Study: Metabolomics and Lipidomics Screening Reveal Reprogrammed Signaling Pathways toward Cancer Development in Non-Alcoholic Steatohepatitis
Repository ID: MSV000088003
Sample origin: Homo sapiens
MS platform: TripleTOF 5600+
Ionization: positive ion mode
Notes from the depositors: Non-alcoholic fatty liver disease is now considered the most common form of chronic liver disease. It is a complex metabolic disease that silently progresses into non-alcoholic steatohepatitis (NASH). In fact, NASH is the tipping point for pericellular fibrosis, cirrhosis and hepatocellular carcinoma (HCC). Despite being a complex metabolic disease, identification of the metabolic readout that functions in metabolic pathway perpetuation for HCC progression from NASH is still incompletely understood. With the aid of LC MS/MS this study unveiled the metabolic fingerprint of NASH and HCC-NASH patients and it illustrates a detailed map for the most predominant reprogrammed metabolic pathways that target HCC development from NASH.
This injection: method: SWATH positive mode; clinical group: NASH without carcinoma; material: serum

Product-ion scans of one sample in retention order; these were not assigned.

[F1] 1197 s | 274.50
- w below 5%: 57.070; 60.082; 71.085; 74.097; 81.069; 95.086; 121.029; 123.116; 151.030; 201.047; 202.051; 206.091; 249.192; 251.199; 256.301; 257.192; 261.223; 267.179; 270.284
- m 5-25%: 150.028; 205.087
- vs above 60% of base peak: 149.024

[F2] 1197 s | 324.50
- m 5-25%: 57.070; 95.086; 121.065; 133.100; 183.101; 275.204; 286.246; 304.301; 305.299; 307.230; 309.246; 310.240
- s 25-60%: 147.081; 169.088; 211.205; 281.249; 300.353; 301.145; 303.252; 317.118; 321.241
- vs above 60% of base peak: 285.244

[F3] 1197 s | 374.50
- s 25-60%: 133.098; 163.075; 305.246; 307.262; 319.259; 325.237; 343.247; 349.278; 350.289; 351.251; 353.270; 355.230; 358.365; 363.304; 367.273; 368.311; 370.301; 371.292
- vs above 60% of base peak: 149.023; 227.127; 331.259; 365.248

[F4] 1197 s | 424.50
- m 5-25%: 161.131; 385.305; 391.322; 407.274; 409.306; 414.344; 415.319; 419.313
- s 25-60%: 165.090; 271.152; 371.293; 387.328; 390.340; 397.294; 401.302; 403.340; 405.330; 406.267; 407.342; 413.341; 421.323
- vs above 60% of base peak: 389.339

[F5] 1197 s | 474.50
- s 25-60%: 223.170; 341.018; 391.341; 403.337; 411.325; 413.340; 427.320; 429.338; 431.351; 441.326; 445.120; 446.336; 447.347; 449.363; 458.350; 459.304; 461.327; 464.347; 465.356; 467.360
- vs above 60% of base peak: 445.331; 463.343

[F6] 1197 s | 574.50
- m 5-25%: 503.257; 519.405; 533.385; 550.624; 556.374; 557.381; 559.287; 559.399; 561.318; 568.337; 569.340; 571.348; 572.351
- s 25-60%: 184.074; 552.395; 563.331; 564.325; 565.346; 567.336
- vs above 60% of base peak: 550.390; 551.389; 562.329

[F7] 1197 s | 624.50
- m 5-25%: 184.073; 221.085; 356.071; 357.066; 602.396; 612.347; 613.186; 613.345; 614.183; 615.410; 617.435; 619.398; 619.470
- s 25-60%: 165.091; 429.371; 605.403; 611.181; 611.359; 612.181; 616.176
- vs above 60% of base peak: 355.070; 610.182

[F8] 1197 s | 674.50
- w below 5%: 215.160; 640.465; 657.375
- m 5-25%: 157.118; 429.093; 616.174; 639.464; 650.432; 651.385; 651.455; 655.376; 658.499; 661.356; 661.422; 662.432; 663.417; 664.448; 665.426; 666.460; 667.471
- s 25-60%: 657.500
- vs above 60% of base peak: 656.493

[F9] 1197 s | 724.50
- m 5-25%: 547.345; 567.244; 700.441; 701.409; 703.565; 704.435; 705.424; 705.563; 706.533; 707.482; 707.556; 708.472; 711.454; 712.439; 716.506; 717.568; 719.401; 721.514
- s 25-60%: 709.450; 710.452; 722.504
- vs above 60% of base peak: 184.075

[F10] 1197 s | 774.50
- w below 5%: 185.077; 738.456; 754.525; 755.473; 757.576; 758.233; 759.225; 762.595; 765.531; 766.581; 767.563; 768.595; 770.509; 771.529
- m 5-25%: 737.452; 753.477; 756.561; 761.591
- s 25-60%: 184.074; 759.578; 760.585
- vs above 60% of base peak: 758.573

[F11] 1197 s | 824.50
- m 5-25%: 761.456; 762.462; 763.465; 802.447; 803.522; 804.028; 805.533; 812.614; 813.567; 815.569; 817.477
- s 25-60%: 184.073; 804.546; 806.565; 807.566; 809.587; 811.605; 821.530; 822.534
- vs above 60% of base peak: 808.585; 810.596; 820.528

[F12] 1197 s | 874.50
- s 25-60%: 545.268; 562.344; 603.537; 604.473; 666.462; 853.518; 855.523; 856.999; 857.514; 857.578; 858.529; 859.541; 861.076; 863.500; 864.596; 868.499; 869.529
- vs above 60% of base peak: 796.522; 854.481; 856.571; 870.555; 872.572

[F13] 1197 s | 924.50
- s 25-60%: 562.326; 692.381; 796.528; 828.255; 891.599; 900.531; 902.558; 905.447; 905.564; 907.263; 907.669; 908.269; 908.661; 909.518; 909.650; 910.616; 911.638; 912.590; 914.065; 914.491; 922.006
- vs above 60% of base peak: 906.672

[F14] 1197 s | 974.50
- s 25-60%: 525.263; 547.237; 563.200; 900.206; 948.940; 952.676; 954.578; 954.639; 956.629; 957.562; 959.545; 963.682; 969.630; 972.434
- vs above 60% of base peak: 503.328; 542.287; 562.335; 950.785; 952.532; 959.487; 960.096; 963.540

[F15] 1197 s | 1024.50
- s 25-60%: 543.294; 546.358; 565.234; 588.327; 1000.534; 1004.402; 1005.627; 1010.703; 1013.653; 1015.897; 1016.635; 1017.619; 1019.591; 1020.544; 1021.467
- vs above 60% of base peak: 519.320; 547.230; 557.261; 562.326; 563.218; 796.533; 1011.535

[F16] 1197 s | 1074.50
- s 25-60%: 547.214; 585.305; 588.362; 591.265; 601.300; 1052.782; 1052.862; 1054.526; 1054.825; 1056.825; 1056.940; 1058.901; 1059.471; 1061.590; 1063.662; 1066.670; 1070.606; 1070.732; 1072.770
- vs above 60% of base peak: 562.323; 796.530; 1051.699

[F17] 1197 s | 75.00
- w below 5%: 51.022; 53.037; 54.002; 54.040; 55.054; 56.049; 57.058; 58.062; 59.519; 60.078; 61.024; 61.036; 67.993; 72.080; 73.064
- m 5-25%: 53.001; 60.050; 69.044; 70.063; 72.041
- vs above 60% of base peak: 59.048

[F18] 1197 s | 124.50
- m 5-25%: 59.072; 67.054; 70.065; 72.079; 73.064; 79.053; 91.054; 93.057; 94.054; 106.062; 107.069; 109.057; 114.089; 115.054; 118.056; 119.088; 122.094
- s 25-60%: 58.064; 65.037; 121.027
- vs above 60% of base peak: 59.049; 118.086

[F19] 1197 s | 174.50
- m 5-25%: 55.055; 65.040; 73.064; 77.039; 81.068; 91.055; 93.061; 105.069; 117.061; 133.098; 135.043; 135.100; 144.076; 150.026; 152.141; 156.084; 158.090; 162.123; 163.039; 163.118
- s 25-60%: 149.022
- vs above 60% of base peak: 158.153

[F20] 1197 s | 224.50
- m 5-25%: 69.071; 73.066; 77.039; 79.054; 91.055; 93.070; 95.086; 105.072; 107.083; 121.028; 129.068; 133.103; 145.101; 159.065; 163.148; 177.056; 203.146; 217.111; 219.177
- s 25-60%: 220.185
- vs above 60% of base peak: 149.024; 205.160

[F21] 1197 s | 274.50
- w below 5%: 57.070; 60.081; 74.097; 81.069; 95.085; 121.029; 151.028; 161.097; 201.049; 206.089; 251.209; 256.301; 270.286
- m 5-25%: 150.027; 205.087
- vs above 60% of base peak: 149.024

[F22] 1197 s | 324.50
- m 5-25%: 69.068; 81.068; 95.084; 109.099; 183.105; 291.233
- s 25-60%: 57.069; 112.895; 147.078; 169.086; 211.204; 286.245; 293.216; 300.352; 301.137; 303.248; 304.297; 307.224; 317.112; 321.241
- vs above 60% of base peak: 281.246; 285.240

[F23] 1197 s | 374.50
- m 5-25%: 327.234; 355.089
- s 25-60%: 129.053; 227.126; 311.225; 319.269; 325.238; 331.262; 333.285; 341.097; 350.291; 351.296; 353.246; 355.266; 363.319; 365.234; 366.261; 368.312; 369.129
- vs above 60% of base peak: 149.022; 343.248; 371.299

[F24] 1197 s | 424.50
- m 5-25%: 161.134; 165.092; 221.152; 347.303; 390.344; 406.270; 411.322; 414.331; 417.315; 421.324
- s 25-60%: 271.155; 371.295; 373.288; 387.319; 397.294; 401.302; 403.327; 405.338; 407.347; 413.339; 419.305
- vs above 60% of base peak: 389.336

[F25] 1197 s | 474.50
- m 5-25%: 291.232; 315.186; 403.329; 433.335; 458.354
- s 25-60%: 223.169; 391.341; 411.326; 413.340; 427.323; 429.335; 431.354; 441.323; 447.347; 449.361; 459.309; 461.324; 464.347; 465.357; 467.374
- vs above 60% of base peak: 445.334; 463.342

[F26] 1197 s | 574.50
- m 5-25%: 519.402; 553.354; 555.358; 557.263; 557.377; 559.282; 559.394; 563.217; 564.330; 565.351; 569.327; 569.426
- s 25-60%: 184.073; 552.398; 563.331; 567.329; 568.346; 571.348; 572.354
- vs above 60% of base peak: 550.389; 551.389; 562.328

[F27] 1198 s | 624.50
- s 25-60%: 165.089; 184.073; 356.071; 429.370; 602.406; 603.401; 605.400; 612.179; 613.190; 613.345; 616.171; 616.416; 617.440; 618.431; 619.406; 619.476; 620.416; 621.416
- vs above 60% of base peak: 355.068; 610.184; 611.182; 611.355

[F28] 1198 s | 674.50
- w below 5%: 215.163; 503.310; 672.502
- m 5-25%: 157.122; 184.074; 429.091; 616.184; 639.474; 651.395; 655.382; 657.371; 658.503; 660.419; 662.405; 663.419; 664.447; 665.426; 666.470; 667.471
- s 25-60%: 657.504; 661.394
- vs above 60% of base peak: 656.498

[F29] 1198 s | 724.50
- m 5-25%: 547.330; 701.395; 702.514; 703.409; 703.574; 704.458; 705.491; 708.490; 711.397; 712.415; 713.378; 714.501; 715.459; 716.530; 718.566; 719.452; 720.420; 722.507
- s 25-60%: 706.532; 709.456; 710.462
- vs above 60% of base peak: 184.075

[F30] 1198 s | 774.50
- w below 5%: 738.459; 751.506; 754.492; 757.560; 758.230; 762.583; 766.561; 767.562; 768.578; 769.591; 771.529; 772.576
- m 5-25%: 185.077; 737.456; 753.471; 756.560; 761.593; 770.519
- s 25-60%: 184.075; 759.580; 760.589
- vs above 60% of base peak: 758.574
